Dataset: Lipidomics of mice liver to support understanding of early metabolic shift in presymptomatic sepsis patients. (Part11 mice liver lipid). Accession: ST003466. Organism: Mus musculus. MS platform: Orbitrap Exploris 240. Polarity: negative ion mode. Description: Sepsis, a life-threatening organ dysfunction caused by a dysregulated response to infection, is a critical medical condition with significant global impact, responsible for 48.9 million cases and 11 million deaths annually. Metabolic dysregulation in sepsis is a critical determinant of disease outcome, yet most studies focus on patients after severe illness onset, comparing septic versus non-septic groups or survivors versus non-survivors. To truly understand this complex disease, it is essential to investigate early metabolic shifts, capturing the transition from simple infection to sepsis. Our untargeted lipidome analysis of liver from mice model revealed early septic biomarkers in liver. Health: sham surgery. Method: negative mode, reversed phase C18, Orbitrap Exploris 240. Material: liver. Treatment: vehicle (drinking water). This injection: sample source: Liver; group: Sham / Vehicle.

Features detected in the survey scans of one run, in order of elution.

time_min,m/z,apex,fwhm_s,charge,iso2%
13.67,1252.145,2.9e5,2,1,-
13.68,1159.238,1.4e6,3,1,-
13.68,1180.185,8.3e5,5,-,-
13.68,1262.179,5.2e5,3,-,-
13.68,1276.200,2.7e5,8,-,-
13.68,1211.153,2.6e5,6,1,-
13.68,1131.260,1.9e5,4,1,-
13.68,1302.204,1.7e5,14,-,-
13.68,886.653,1.4e5,4,-,-
13.69,860.638,5.1e5,6,-,-
13.69,1292.170,4.5e5,7,1,-
13.69,221.025,3.8e5,16,-,-
13.69,491.360,3.0e5,6,-,-
13.69,1239.166,2.3e5,3,1,-
13.69,780.591,1.7e5,5,-,-
13.69,1414.157,1.5e5,5,-,-
13.70,1367.153,3.3e5,7,-,-
13.70,1371.150,2.8e5,6,-,-
13.70,1223.187,2.3e5,5,1,-
13.70,299.002,2.2e5,14,-,-
13.71,206.973,1.4e6,17,-,-
13.71,683.528,3.3e5,4,1,-
13.71,210.950,2.8e5,15,-,-
13.71,256.955,2.7e5,14,-,-
13.71,1393.290,2.1e5,5,-,-
13.71,1386.166,1.5e5,5,1,-
13.72,493.241,2.2e5,7,-,-
13.72,371.065,2.0e5,7,-,-
13.72,1216.151,1.9e5,8,-,-
13.73,1065.223,8.3e5,3,1,76
13.73,1206.061,6.6e5,4,1,70
13.73,1205.060,5.2e5,5,-,-
13.73,1251.067,2.8e5,3,1,-
13.73,1295.110,2.8e5,5,-,-
13.73,1441.075,2.2e5,3,-,-
13.73,1084.149,1.5e5,3,-,-
13.74,1296.111,4.3e5,5,1,80
13.74,1381.220,2.8e5,15,-,-
13.74,1379.221,2.4e5,15,-,-
13.74,1383.215,1.8e5,14,-,-
13.75,1427.118,2.8e5,14,-,-
13.75,709.543,2.1e5,3,-,-
13.75,1085.218,2.1e5,5,1,78
13.76,861.183,8.9e5,3,1,61
13.76,661.110,7.3e5,3,1,29
13.76,521.082,7.1e5,4,1,32
13.76,964.211,6.9e5,5,-,-
13.76,977.231,6.3e5,4,1,61
13.76,1031.157,5.0e5,4,1,-
13.76,1174.199,3.7e5,8,-,-
13.76,1337.069,2.8e5,5,1,-
13.76,981.224,2.2e5,4,-,-
13.76,833.187,2.1e5,4,1,-
13.76,644.850,1.9e5,14,-,-
13.76,306.919,1.6e5,14,-,-
13.76,1351.121,1.6e5,6,1,-
13.76,1385.077,1.6e5,5,-,-
13.76,1195.098,1.5e5,6,-,-
13.78,1155.186,1.1e6,6,1,-
13.78,1180.205,6.2e5,3,-,-
13.78,1191.098,3.3e5,5,1,95
13.78,1185.184,2.8e5,3,-,-
13.78,1040.123,2.3e5,4,1,73
13.78,436.877,1.6e5,14,-,-
13.78,1027.247,1.4e5,5,-,-
13.79,1429.117,5.4e5,18,-,-
13.79,1254.111,2.5e5,3,1,108
13.79,1432.120,2.3e5,12,-,-
13.80,950.164,1.3e6,6,1,54
13.80,949.163,1.2e6,6,-,-
13.80,1039.215,8.7e5,6,1,103
13.80,877.124,4.8e5,3,-,-
13.80,772.586,4.4e5,5,1,-
13.80,879.124,3.6e5,4,1,-
13.80,1075.187,2.9e5,6,1,-
13.80,1205.277,1.7e5,5,-,-
13.81,1077.188,3.6e5,6,1,62
13.81,732.576,3.3e5,3,1,-
13.81,1323.107,3.2e5,7,1,-
13.81,682.581,2.9e5,5,-,-
13.81,677.566,2.3e5,3,-,-
13.81,238.932,1.6e5,15,-,-
13.82,638.573,1.1e6,4,1,11
13.82,628.544,4.9e5,4,1,40
13.82,231.932,1.5e5,15,-,-
13.83,567.088,7.5e5,3,-,-
13.83,569.086,2.5e5,3,-,-
13.83,1246.144,2.2e5,5,1,50
13.83,995.078,1.5e5,7,-,-
13.84,1145.094,9.5e5,5,1,-
13.84,803.105,7.1e5,4,1,57
13.84,1101.253,7.0e5,3,1,90
13.84,461.116,6.2e5,4,1,26
13.84,1114.228,5.9e5,4,-,-
13.84,844.643,5.5e5,4,1,57
13.84,922.660,5.1e5,3,1,-
13.84,1379.108,4.7e5,8,1,-
13.84,1009.130,4.7e5,4,1,92
13.84,1061.242,3.8e5,4,-,-
13.84,894.157,3.5e5,3,1,47
13.84,507.121,3.5e5,3,1,-
13.84,1056.049,3.3e5,4,1,68
13.84,1037.234,3.1e5,3,1,-
13.84,1125.208,3.0e5,3,1,99
13.84,1055.048,2.7e5,5,-,-
13.84,1194.098,2.5e5,9,-,-
13.84,368.889,2.2e5,14,-,-
13.84,886.653,2.1e5,4,-,-
13.84,871.661,2.0e5,3,-,-
13.84,300.902,1.7e5,14,-,-
13.84,1390.003,1.6e5,3,-,-
13.85,1249.215,9.8e5,5,1,55
13.85,1247.219,6.1e5,5,1,-
13.85,893.155,3.5e5,3,-,-
13.85,1271.225,1.6e5,6,-,-
13.85,859.689,1.6e5,5,-,-
13.85,1413.157,1.4e5,5,1,-
13.86,828.656,8.4e5,4,1,17
13.86,1162.226,3.7e5,4,-,-
13.86,818.628,2.8e5,4,1,43
13.86,896.644,2.5e5,3,-,-
13.86,1164.214,2.4e5,3,-,-
13.86,341.049,1.6e5,14,-,-
13.86,1472.347,1.4e5,3,-,-
13.87,1263.140,6.7e5,12,1,-
13.87,1380.222,2.6e5,14,-,-
13.87,1304.210,2.4e5,14,1,-
13.87,1301.203,1.9e5,7,-,-
13.88,707.594,1.1e6,3,1,-
13.88,758.591,5.1e5,3,-,-
13.88,1186.180,2.7e5,3,1,51
13.88,1382.217,2.3e5,14,-,-
13.92,1322.269,1.1e6,6,1,-
13.92,654.560,8.6e5,5,1,-
13.92,815.178,5.9e5,5,-,-
13.92,440.888,4.7e5,6,-,-
13.92,372.901,3.1e5,8,-,-
13.93,1039.233,1.2e6,3,1,-
13.93,1038.236,1.1e6,4,-,-
13.93,1011.200,1.1e6,5,1,71
13.93,1249.500,1.0e6,3,-,-
13.93,1037.235,1.0e6,4,-,-
13.93,803.106,8.8e5,3,-,-
13.93,804.106,8.4e5,3,-,-
13.93,893.155,5.8e5,4,1,-
13.93,1281.291,5.3e5,5,1,-
13.93,1362.191,5.3e5,5,1,-
13.93,227.497,5.1e5,5,-,-
13.93,817.178,4.6e5,3,-,-
13.93,1099.272,4.5e5,5,-,-
13.93,792.143,4.2e5,5,-,-
13.93,880.140,2.8e5,6,-,-
13.94,1262.286,1.5e6,4,1,-
13.94,299.044,1.3e6,3,-,-
13.94,1260.287,1.1e6,4,1,-
13.94,203.074,1.0e6,4,-,-
13.94,201.071,8.6e5,4,-,-
13.94,1101.259,7.9e5,5,1,-
13.94,1347.201,7.9e5,3,1,109
13.94,936.114,6.9e5,5,1,62
13.94,310.931,6.7e5,89,-,-
13.94,935.111,6.4e5,5,-,-
13.94,913.663,5.7e5,5,-,-
13.94,227.492,4.8e5,5,-,-
13.94,1361.293,4.2e5,6,1,104
13.94,1365.186,4.0e5,5,-,-
13.94,1325.196,4.0e5,15,-,-
13.94,1368.253,3.5e5,5,-,-
13.94,1246.275,3.3e5,4,-,-
13.94,508.876,3.2e5,13,-,-
13.94,877.212,2.1e5,6,-,-
13.95,1103.252,9.4e5,3,1,-
13.95,514.893,5.0e5,9,-,-
13.95,1014.199,4.5e5,6,-,-
13.95,1375.185,3.9e5,6,1,101
13.96,1326.191,7.4e5,7,1,-
13.96,1329.175,5.5e5,7,-,-
13.96,576.864,5.3e5,5,-,-
13.96,671.099,4.1e5,6,-,-
13.96,998.076,3.4e5,7,-,-
13.97,1265.226,1.2e6,16,1,-
13.97,1283.096,4.6e5,4,-,-
13.97,1339.191,3.0e5,3,-,-
13.97,595.100,1.9e5,3,-,-
13.98,1183.269,1.3e6,3,1,92
13.98,1195.148,3.0e5,5,1,65
13.98,1113.303,3.0e5,3,-,-
13.99,1180.178,7.2e5,16,1,-
13.99,1253.211,3.5e5,4,-,-
13.99,1206.069,2.8e5,3,1,-
13.99,951.164,2.5e5,3,-,-
13.99,1405.127,1.7e5,10,-,-
13.99,1301.210,1.5e5,5,-,-
14.00,1304.212,3.1e5,12,-,-
14.00,1194.151,2.4e5,3,-,-
14.00,1209.171,2.1e5,4,-,-
14.00,1379.218,2.0e5,5,1,-
14.01,491.359,1.7e5,7,-,-
14.03,1234.260,7.2e5,3,1,64
14.03,995.078,5.9e5,5,1,89
14.03,1038.235,4.7e5,5,-,-
14.03,972.191,2.4e5,4,-,-
14.04,1125.208,1.1e6,4,1,86
14.04,1121.237,5.8e5,3,1,56
14.04,1233.264,5.5e5,3,-,-
14.04,805.104,2.1e5,6,1,-
14.04,1083.240,1.8e5,3,-,-
14.04,999.076,1.8e5,6,1,-
14.04,749.134,1.5e5,7,-,-
14.05,1114.229,6.7e5,5,-,-
14.05,1146.132,3.2e5,3,1,-
14.05,1319.145,2.4e5,5,1,86
14.05,1144.133,2.2e5,5,1,-
14.05,1216.228,2.0e5,4,1,71
14.05,637.588,1.8e5,6,-,-
14.06,893.154,1.5e5,5,-,-
14.07,1208.260,8.5e5,4,1,-
14.09,710.630,2.0e5,5,1,-
14.10,668.575,8.2e5,4,1,47
14.10,695.594,4.3e5,4,1,-
14.10,935.112,2.5e5,11,-,-
14.10,691.581,2.0e5,3,-,-
14.10,1143.211,2.0e5,2,-,-
14.10,1279.296,1.9e5,3,1,46
14.10,746.591,1.7e5,4,-,-
14.10,1261.181,1.6e5,6,1,-
14.11,1120.209,1.5e6,6,1,16
14.11,1098.202,1.0e6,9,1,-
14.11,1370.155,5.8e5,46,-,-
14.11,1185.178,4.9e5,6,1,84
14.11,1372.172,3.9e5,7,-,-
14.11,936.112,3.0e5,10,1,57
14.11,493.242,1.9e5,11,-,-
14.11,1397.238,1.5e5,9,-,-
14.12,1151.190,1.2e6,5,1,-
14.12,1229.205,9.0e5,5,1,108
14.12,1139.242,6.0e5,3,1,93
14.12,652.588,5.7e5,4,1,-
14.12,1181.205,2.6e5,3,1,61
14.12,1174.197,2.6e5,4,-,-
14.12,1225.222,2.6e5,4,1,66
14.12,1305.213,2.1e5,12,-,-
14.12,1421.176,1.7e5,8,-,-
14.13,1347.161,2.5e5,7,-,-
14.13,1343.159,2.3e5,5,-,-
14.13,642.559,1.8e5,3,1,-
14.13,842.672,1.6e5,3,-,-
14.13,341.049,1.5e5,11,-,-
14.15,996.078,3.6e5,5,1,55
14.15,389.076,2.3e5,9,-,-
14.15,1373.177,2.2e5,7,1,62
14.15,1366.169,1.6e5,6,-,-
14.16,1090.125,6.1e5,4,1,-
14.16,1241.237,5.0e5,3,1,-
14.16,995.078,3.6e5,4,-,-
14.16,1285.194,3.0e5,4,1,80
14.16,1423.175,2.5e5,9,1,-
14.16,256.955,2.4e5,12,-,-
14.16,299.002,1.5e5,11,-,-
14.17,1346.160,3.2e5,7,-,-
14.17,1283.194,2.3e5,4,1,-
14.17,1361.207,1.7e5,5,1,-
14.17,249.978,1.7e5,12,-,-
14.18,521.082,7.3e5,8,1,32
14.18,1143.205,2.8e5,3,1,-
14.18,1410.213,2.3e5,7,-,-
14.18,1146.203,2.3e5,3,-,-
14.18,1365.201,1.8e5,5,-,-
14.19,1190.234,1.3e6,5,1,68
14.19,1145.096,7.4e5,4,1,101
14.19,1101.188,7.2e5,5,1,-
14.19,1057.244,6.3e5,3,-,-
14.19,1055.244,6.2e5,5,-,-
14.19,1011.128,4.2e5,3,-,-
14.19,1270.227,4.0e5,6,-,-
14.19,1180.174,4.0e5,9,-,-
14.19,1010.132,3.7e5,4,-,-
14.19,1403.189,3.7e5,6,-,-
14.19,1474.122,3.5e5,5,1,63
14.19,611.132,2.6e5,6,-,-
14.19,729.177,2.5e5,5,-,-
14.19,672.100,2.4e5,4,-,-
14.19,1012.199,2.1e5,6,-,-
14.19,1073.167,1.8e5,6,1,-
14.19,612.133,1.8e5,6,-,-
14.19,1175.284,1.7e5,6,-,-
14.20,1354.192,1.2e6,5,1,81
14.20,1347.325,1.0e6,4,1,-
14.20,1334.304,1.0e6,3,1,-
14.20,968.194,8.6e5,5,-,-
14.20,1353.191,8.3e5,15,-,-
14.20,1322.120,7.4e5,3,1,98
14.20,1321.537,7.1e5,4,1,-
14.20,1414.151,6.8e5,5,1,-
14.20,1413.157,4.6e5,6,-,-
14.20,1397.294,4.4e5,5,-,-
14.20,1424.202,4.2e5,3,-,-
14.20,1192.101,4.2e5,3,-,-
14.20,1420.224,4.1e5,4,-,-
14.20,1448.207,4.0e5,3,1,86
14.20,1358.187,3.8e5,16,-,-
14.20,668.576,3.3e5,4,-,-
14.20,1009.131,3.2e5,3,-,-
14.20,226.966,2.9e5,12,-,-
14.20,1059.243,2.7e5,3,-,-
14.20,1447.206,2.6e5,3,-,-
14.20,1427.118,2.5e5,24,-,-
14.20,294.953,2.5e5,11,-,-
14.20,1434.212,2.4e5,7,-,-
14.20,1039.215,2.3e5,7,1,-
14.20,877.215,2.2e5,7,-,-
14.20,596.102,2.1e5,7,-,-
14.20,424.911,1.9e5,7,-,-
14.20,227.493,1.6e5,5,-,-
14.21,1025.252,1.3e6,4,1,96
14.21,203.087,1.2e6,4,-,-
14.21,678.604,1.0e6,5,-,-
14.21,1099.273,8.2e5,4,1,93
14.21,299.043,8.0e5,4,-,-
14.21,789.144,7.3e5,4,1,58
14.21,951.233,5.6e5,4,1,42
14.21,203.074,5.0e5,4,-,-
14.21,1355.303,4.2e5,4,1,104
14.21,201.071,3.5e5,5,-,-
14.21,288.936,3.4e5,13,-,-
14.21,1436.206,3.4e5,5,1,77
14.21,671.099,3.2e5,3,-,-
14.21,954.230,2.9e5,3,-,-
14.21,254.917,2.9e5,7,-,-
14.21,593.122,2.8e5,10,1,-
14.21,1419.222,2.5e5,3,-,-
14.21,330.837,2.5e5,3,-,-
14.21,315.058,2.3e5,3,-,-
14.21,1432.124,2.3e5,23,-,-
14.21,1315.199,2.3e5,8,1,-
14.21,730.177,2.0e5,5,-,-
14.21,951.167,1.9e5,5,-,-
14.21,227.497,1.8e5,5,-,-
14.21,1042.211,1.8e5,8,-,-
14.21,598.853,1.7e5,6,-,-
14.22,927.678,7.1e5,6,1,-
14.22,461.116,5.9e5,5,-,-
14.22,445.085,5.0e5,4,-,-
14.22,1129.263,4.5e5,5,1,94
14.22,1434.316,4.1e5,3,1,-
14.22,1422.207,3.8e5,3,-,-
14.22,446.085,3.2e5,4,-,-
14.22,507.121,3.1e5,7,-,-
14.22,949.163,2.4e5,5,-,-
14.22,463.114,2.1e5,5,-,-
14.22,805.104,2.0e5,10,-,-
14.22,1442.278,1.7e5,5,-,-
14.23,1402.187,3.3e5,6,-,-
14.23,995.664,3.2e5,6,1,-
14.23,1411.212,3.1e5,7,1,-
14.23,462.116,3.0e5,5,-,-
14.23,1404.186,2.8e5,6,-,-
14.23,1353.315,2.8e5,8,1,-
14.24,1430.119,4.4e5,16,-,-
14.24,817.158,2.0e5,12,1,-
14.24,1375.255,1.8e5,11,-,-
14.25,893.155,7.1e5,7,-,-
14.25,1428.119,3.9e5,27,-,-
14.25,221.025,3.2e5,14,-,-
14.25,595.100,2.7e5,8,-,-
14.25,1242.239,2.5e5,6,1,100
14.25,1443.273,2.2e5,6,-,-
14.26,895.155,5.8e5,7,1,40
14.26,1445.246,3.1e5,5,-,-
14.26,685.543,1.6e5,3,-,-
14.28,1363.209,5.6e5,12,-,-
14.28,1287.189,3.8e5,5,1,37
14.28,803.105,3.1e5,9,-,-
14.28,1366.194,2.2e5,5,-,-
14.28,1326.197,2.1e5,15,1,93
14.28,256.955,1.9e5,11,-,-
14.29,894.156,5.2e5,8,-,-
14.29,1145.204,2.9e5,4,1,38
14.29,1143.206,2.8e5,3,-,-
14.29,970.192,1.7e5,6,-,-
14.29,1379.231,1.6e5,6,-,-
14.30,1186.326,2.4e5,4,1,50
14.30,1163.163,2.1e5,7,-,-
14.30,1031.158,1.9e5,8,-,-
14.31,1185.327,1.8e5,3,-,-
14.31,1481.145,1.5e5,6,1,-
14.32,1405.123,1.7e5,6,1,104
14.33,1307.276,4.2e5,4,1,-
14.35,1376.252,2.1e5,11,1,-
14.36,1372.166,3.4e5,25,1,-
14.36,210.950,1.8e5,11,-,-
14.36,781.507,1.7e5,4,1,-
14.36,771.478,1.5e5,4,1,-
14.37,806.596,7.0e5,4,1,19
14.37,1421.176,5.6e5,7,1,-
14.37,762.577,4.1e5,4,1,-
14.37,1347.159,3.7e5,12,-,-
14.37,1330.212,3.6e5,3,1,77
14.37,1343.161,3.0e5,10,1,-
14.37,1385.270,2.5e5,3,1,57
